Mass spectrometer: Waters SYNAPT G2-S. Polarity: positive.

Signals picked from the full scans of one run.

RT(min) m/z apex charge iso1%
8.46 670.944 3.2e4 - -
8.46 618.405 2.3e4 - -
8.46 598.032 2.0e4 - -
8.46 662.432 1.9e4 - -
8.46 612.708 1.8e4 3 97
8.46 520.652 1.7e4 - -
8.46 766.002 1.6e4 - -
8.46 812.507 1.4e4 2 109
8.46 627.384 1.4e4 3 96
8.46 642.060 1.1e4 3 89
8.46 653.408 1.0e4 - -
8.46 683.418 7.9e3 - -
8.46 639.393 7.2e3 - -
8.46 829.512 6.6e3 - -
8.46 798.989 5.2e3 - -
8.46 771.471 5.2e3 - -
8.46 252.163 5.0e3 - -
8.46 719.475 4.9e3 - -
8.46 274.176 3.7e3 - -
8.46 657.406 3.2e3 - -
8.54 607.383 2.1e5 2 57
8.54 184.074 1.5e5 - -
8.54 724.457 1.1e5 2 72
8.54 746.469 6.3e4 2 80
8.54 604.905 4.6e4 2 66
8.54 721.977 3.6e4 2 86
8.54 490.634 3.3e4 - -
8.54 568.683 2.9e4 3 88
8.54 583.358 2.3e4 3 93
8.54 743.992 2.2e4 - -
8.54 713.464 1.9e4 - -
8.54 754.461 1.3e4 - -
8.54 594.358 1.2e4 1 62
8.54 646.730 1.1e4 3 101
8.54 616.372 1.1e4 - -
8.54 827.510 9.6e3 - -
8.54 785.485 8.2e3 - -
8.54 189.149 7.8e3 - -
8.54 676.082 5.6e3 3 109
8.54 303.197 5.0e3 - -
8.54 230.150 4.7e3 - -
8.54 208.137 4.0e3 - -
8.60 568.339 9.2e5 1 30
8.60 563.357 2.3e5 2 56
8.60 585.370 2.1e5 1 22
8.60 680.430 1.7e5 2 72
8.60 702.443 1.1e5 2 72
8.60 677.952 4.9e4 2 79
8.60 797.503 4.6e4 2 84
8.60 539.332 4.3e4 3 77
8.60 554.007 3.8e4 3 89
8.60 699.965 3.7e4 2 81
8.60 476.291 3.1e4 - -
8.60 819.517 3.1e4 - -
8.60 669.438 2.7e4 - -
8.60 841.530 2.6e4 - -
8.60 617.380 2.1e4 3 82
8.60 691.452 2.0e4 - -
8.60 795.026 1.7e4 - -
8.60 632.055 1.6e4 3 100
8.60 661.406 1.1e4 3 80
8.60 697.433 9.4e3 - -
8.60 741.460 9.3e3 - -
8.60 609.382 8.6e3 - -
8.60 821.541 7.9e3 - -
8.60 281.184 6.4e3 - -
8.60 777.520 5.3e3 - -
8.60 763.502 5.1e3 - -
8.60 310.205 5.0e3 - -
8.60 235.154 4.9e3 - -
8.60 325.211 3.3e3 - -
8.67 520.339 4.1e6 1 28
8.67 542.321 4.1e5 - -
8.67 636.404 1.9e5 2 65
8.67 658.417 1.7e5 2 70
8.67 541.344 1.7e5 - -
8.67 753.477 8.7e4 2 76
8.67 825.553 8.5e4 - -
8.67 775.491 6.6e4 - -
8.67 633.927 5.0e4 - -
8.67 524.656 3.1e4 - -
8.67 104.107 3.1e4 - -
8.67 750.998 2.9e4 2 82
8.67 625.411 2.8e4 - -
8.67 602.705 2.0e4 - -
8.67 645.393 1.3e4 - -
8.67 145.123 1.2e4 - -
8.67 843.527 9.7e3 - -
8.67 191.128 8.3e3 - -
8.67 666.076 8.0e3 - -
8.67 601.051 6.1e3 - -
8.67 680.753 5.9e3 3 97
8.67 237.158 5.9e3 - -
8.67 332.218 4.0e3 - -
8.75 614.390 2.4e5 2 65
8.75 709.450 1.4e5 2 75
8.75 519.329 1.3e5 2 54
8.75 731.464 9.9e4 2 72
8.75 611.912 6.2e4 - -
8.75 558.679 4.1e4 - -
